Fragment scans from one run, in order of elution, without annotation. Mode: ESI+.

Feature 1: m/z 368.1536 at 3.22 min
121.0633:51 133.1021:53 149.0581:59 157.0651:79 223.1227:97 224.1317:59 248.1195:63 299.2046:54 322.1204:62 323.0949:84 324.1090:50 331.1906:76 349.2050:60 350.1502:100

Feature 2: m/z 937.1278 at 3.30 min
135.0795:3 182.9914:3 254.1826:3 368.0742:3 435.0278:5 478.0561:4 479.0677:100 480.0718:32 481.0670:93 482.0673:26 513.0825:5 535.9571:5 537.9678:4 539.9515:4

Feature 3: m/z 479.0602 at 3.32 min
186.9596:57 218.9639:48 229.9436:100 231.9424:53 248.0639:48 297.0807:57 301.2081:71 375.0645:55 401.0388:58 431.1456:76 435.0154:63 435.0660:59 477.1959:52 477.2646:58

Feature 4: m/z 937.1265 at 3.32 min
479.0678:76 480.0710:24 481.0657:100 482.0676:25 483.0713:5

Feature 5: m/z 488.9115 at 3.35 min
184.9605:51 186.9585:16 354.8787:23 380.8885:17 412.8510:59 413.8525:21 414.8455:40 415.8428:19 439.9108:15 440.8781:16 442.8503:17 445.9435:22 486.9257:100 488.9165:33

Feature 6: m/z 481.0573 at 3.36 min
145.0110:4 184.9644:6 219.0716:4 240.9871:5 259.0646:4 388.0226:4 389.9186:4 410.8503:6 433.0330:5 474.0578:4 474.7968:4 479.0157:4 479.0695:100 479.2918:6

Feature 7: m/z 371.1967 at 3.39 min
51.0274:72 132.0549:63 144.0585:76 165.0873:66 186.0439:79 201.1281:65 223.0871:66 231.1344:68 248.9363:67 265.1770:65 278.9677:66 317.1163:68 327.1563:93 369.1751:100

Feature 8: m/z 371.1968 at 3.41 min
121.0283:74 162.1113:68 173.1415:76 246.1259:95 250.9741:74 251.9748:100 266.0073:76 270.9807:68 310.0916:74 327.1547:94 333.0955:73 348.6866:73 358.4054:69 369.1937:71

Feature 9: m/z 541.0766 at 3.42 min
192.0423:8 225.1161:7 263.0565:10 341.1276:7 369.1558:8 396.4138:8 428.0620:8 493.0485:8 494.0328:9 495.0420:21 517.1075:7 538.0768:9 539.0931:41 539.2078:100

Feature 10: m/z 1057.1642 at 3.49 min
263.0534:18 264.0589:8 493.0479:11 494.0494:4 495.0479:14 496.0464:7 539.0884:80 540.0912:21 541.0874:100 542.0903:22 543.0938:5 544.0858:3

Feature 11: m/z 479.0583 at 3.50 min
188.0527:8 218.0772:14 232.0572:7 233.1023:8 248.9456:7 251.1203:8 262.1037:100 263.1058:19 285.9957:8 297.0743:26 364.9803:7 411.0341:10 424.0727:9 428.2513:9

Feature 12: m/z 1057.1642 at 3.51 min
263.0525:26 264.0626:6 328.8374:4 388.9619:5 390.9554:5 467.0501:6 484.0173:6 493.0472:15 495.0430:23 539.0878:87 540.0911:35 541.0870:100 542.0894:31 543.0895:6

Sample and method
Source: Cyanobacteria
Instrument: maXis
Preparation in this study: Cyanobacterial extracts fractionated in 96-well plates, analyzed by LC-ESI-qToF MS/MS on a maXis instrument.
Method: LC-ESI-qToF MS/MS, maXis
Data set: Cyanobacteria
